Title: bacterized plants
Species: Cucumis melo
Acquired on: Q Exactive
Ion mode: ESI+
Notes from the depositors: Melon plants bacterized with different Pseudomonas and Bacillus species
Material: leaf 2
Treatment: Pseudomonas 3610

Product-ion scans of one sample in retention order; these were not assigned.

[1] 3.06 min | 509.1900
mz 98.9754 abund 10
mz 116.9862 abund 2
mz 143.0020 abund 4
mz 144.9809 abund 3
mz 152.9868 abund 2
mz 158.9973 abund 5
mz 170.9968 abund 4
mz 177.0079 abund 1
mz 201.0067 abund 3
mz 219.0178 abund 14
mz 237.0281 abund 11
mz 331.1427 abund 36
mz 349.1536 abund 52
mz 463.1851 abund 100

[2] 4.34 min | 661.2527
mz 99.1036 abund 3
mz 175.1411 abund 3
mz 414.3605 abund 3
mz 431.1686 abund 4
mz 472.1744 abund 14
mz 497.1779 abund 3
mz 531.2269 abund 9
mz 556.1992 abund 5
mz 559.2205 abund 50
mz 587.2100 abund 5
mz 618.2344 abund 4
mz 619.2404 abund 100
mz 661.2524 abund 48

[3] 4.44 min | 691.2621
mz 148.9091 abund 2
mz 428.4981 abund 2
mz 484.1389 abund 3
mz 513.1784 abund 11
mz 523.1630 abund 4
mz 525.1707 abund 3
mz 561.1156 abund 3
mz 601.2300 abund 5
mz 660.2395 abund 10
mz 691.2618 abund 100

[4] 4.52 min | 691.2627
mz 320.3419 abund 3
mz 513.1786 abund 16
mz 523.1683 abund 4
mz 604.5490 abund 3
mz 660.2397 abund 15
mz 673.2534 abund 5
mz 691.2621 abund 100

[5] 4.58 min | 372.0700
mz 98.9842 abund 100
mz 174.9922 abund 36
mz 251.0003 abund 17
mz 327.0080 abund 7

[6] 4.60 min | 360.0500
mz 98.9842 abund 100
mz 174.9923 abund 29
mz 176.9894 abund 12
mz 251.0002 abund 9
mz 252.9973 abund 14
mz 264.7480 abund 1
mz 329.0056 abund 8

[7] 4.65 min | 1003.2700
mz 497.1784 abund 6
mz 643.2431 abund 6
mz 644.2493 abund 17
mz 657.2554 abund 14
mz 675.2654 abund 100
mz 677.2648 abund 32
mz 717.4712 abund 5

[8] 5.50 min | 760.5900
mz 86.0965 abund 13
mz 125.0000 abund 6
mz 184.0733 abund 100
mz 185.0770 abund 4
mz 236.1500 abund 7
mz 480.3699 abund 2
mz 498.3841 abund 1
mz 715.8596 abund 1

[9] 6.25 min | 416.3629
mz 147.1191 abund 1
mz 150.0676 abund 20
mz 151.0754 abund 100
mz 152.0802 abund 11
mz 164.0836 abund 5
mz 177.0912 abund 10
mz 178.0949 abund 5
mz 191.1067 abund 24
mz 192.1102 abund 1
mz 205.1230 abund 2
mz 206.1270 abund 2
mz 371.3337 abund 3
mz 396.9314 abund 1
mz 416.3648 abund 55

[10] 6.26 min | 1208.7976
mz 159.0808 abund 11
mz 163.1121 abund 4
mz 201.0910 abund 64
mz 203.1063 abund 3
mz 215.1436 abund 6
mz 219.1743 abund 18
mz 257.1536 abund 100
mz 259.1691 abund 20
mz 259.1940 abund 1
mz 415.1765 abund 1
mz 471.2370 abund 1
mz 675.3524 abund 1
mz 727.3846 abund 3
mz 783.4421 abund 4

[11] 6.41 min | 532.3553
mz 87.1136 abund 4
mz 201.1420 abund 5
mz 263.0473 abund 23
mz 293.2372 abund 5
mz 319.1084 abund 47
mz 375.1720 abund 100
mz 431.2346 abund 51
mz 487.2972 abund 30
mz 532.3549 abund 31

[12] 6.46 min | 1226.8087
mz 153.0547 abund 4
mz 163.1118 abund 6
mz 181.0497 abund 9
mz 191.1070 abund 6
mz 209.1173 abund 34
mz 219.1018 abund 2
mz 219.1746 abund 20
mz 237.1123 abund 100
mz 259.1696 abund 5
mz 265.1801 abund 2
mz 293.1746 abund 34
mz 471.2380 abund 1
mz 738.5390 abund 1
mz 977.7634 abund 2

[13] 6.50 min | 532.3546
mz 109.1015 abund 4
mz 167.9499 abund 6
mz 199.0996 abund 5
mz 205.1303 abund 4
mz 263.0476 abund 36
mz 319.1096 abund 48
mz 375.1721 abund 100
mz 431.2366 abund 48
mz 487.3001 abund 41
mz 532.3545 abund 24

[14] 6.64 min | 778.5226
mz 111.0440 abund 8
mz 135.1163 abund 5
mz 137.0597 abund 41
mz 147.1173 abund 5
mz 149.0959 abund 4
mz 161.0973 abund 6
mz 203.1803 abund 5
mz 231.1738 abund 7
mz 249.1856 abund 14
mz 277.1800 abund 70
mz 295.1901 abund 20
mz 514.0233 abund 4
mz 589.4465 abund 100
mz 621.4691 abund 21

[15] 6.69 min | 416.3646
mz 107.0489 abund 2
mz 122.0724 abund 3
mz 123.0804 abund 2
mz 135.0804 abund 2
mz 150.0676 abund 22
mz 151.0754 abund 100
mz 152.0833 abund 10
mz 164.0834 abund 5
mz 177.0910 abund 5
mz 178.0949 abund 1
mz 191.1066 abund 29
mz 205.1225 abund 3
mz 373.3103 abund 1
mz 416.3648 abund 78

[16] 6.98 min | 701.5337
mz 252.2250 abund 5
mz 371.2572 abund 10
mz 427.2809 abund 18
mz 445.2920 abund 8
mz 624.2213 abund 4
mz 649.5832 abund 5
mz 683.5263 abund 43
mz 683.7426 abund 5
mz 701.5336 abund 100

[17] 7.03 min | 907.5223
mz 248.7685 abund 3
mz 275.2090 abund 3
mz 469.1867 abund 3
mz 495.1665 abund 10
mz 496.1710 abund 14
mz 541.2089 abund 16
mz 569.2032 abund 100
mz 597.1942 abund 18
mz 628.2150 abund 21
mz 629.2208 abund 41

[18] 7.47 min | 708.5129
mz 110.1182 abund 2
mz 153.9505 abund 2
mz 220.2532 abund 2
mz 327.0785 abund 9
mz 383.1408 abund 34
mz 439.1492 abund 3
mz 439.2043 abund 50
mz 495.2660 abund 100
mz 551.3288 abund 41
mz 607.3918 abund 44
mz 663.4545 abund 26

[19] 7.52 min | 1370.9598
mz 327.0779 abund 8
mz 383.1411 abund 25
mz 384.1448 abund 4
mz 439.2037 abund 57
mz 440.2057 abund 30
mz 495.2662 abund 100
mz 496.2699 abund 62
mz 551.3286 abund 57
mz 552.3323 abund 27
mz 607.3910 abund 44
mz 608.3970 abund 39
mz 663.4543 abund 59
mz 664.4580 abund 52
mz 852.3139 abund 3

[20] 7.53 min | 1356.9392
mz 109.0461 abund 3
mz 109.9844 abund 3
mz 357.3542 abund 4
mz 383.1407 abund 15
mz 385.2573 abund 3
mz 439.2038 abund 36
mz 495.1963 abund 5
mz 495.2661 abund 100
mz 551.3297 abund 54
mz 555.7016 abund 3
mz 607.3922 abund 59
mz 663.4544 abund 96
mz 765.5231 abund 3

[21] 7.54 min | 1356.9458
mz 236.8632 abund 3
mz 327.0762 abund 6
mz 383.1402 abund 17
mz 415.6657 abund 3
mz 439.2032 abund 52
mz 470.1502 abund 3
mz 495.2657 abund 100
mz 551.3275 abund 49
mz 607.3895 abund 40
mz 663.4539 abund 63
mz 844.1010 abund 3
mz 911.0423 abund 3
mz 1160.3419 abund 4

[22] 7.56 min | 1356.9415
mz 115.9862 abund 3
mz 144.9643 abund 3
mz 217.8422 abund 3
mz 300.0907 abund 4
mz 327.0787 abund 5
mz 383.1398 abund 16
mz 439.2041 abund 49
mz 495.2655 abund 96
mz 551.3295 abund 51
mz 607.3929 abund 57
mz 663.4540 abund 100

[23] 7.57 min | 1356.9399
mz 91.9085 abund 4
mz 96.9784 abund 3
mz 191.8348 abund 3
mz 219.8078 abund 3
mz 327.0783 abund 5
mz 330.7265 abund 4
mz 383.1411 abund 24
mz 439.2035 abund 52
mz 495.2660 abund 100
mz 551.3253 abund 42
mz 607.3895 abund 35
mz 631.3933 abund 3
mz 663.4538 abund 59
mz 905.3335 abund 4

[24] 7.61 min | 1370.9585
mz 235.9390 abund 4
mz 327.0771 abund 7
mz 383.1417 abund 20
mz 439.2041 abund 50
mz 440.2095 abund 18
mz 495.2668 abund 100
mz 496.2694 abund 53
mz 551.3284 abund 56
mz 552.3291 abund 36
mz 607.3885 abund 41
mz 608.3959 abund 47
mz 663.4575 abund 59
mz 664.4578 abund 59
mz 709.5187 abund 6
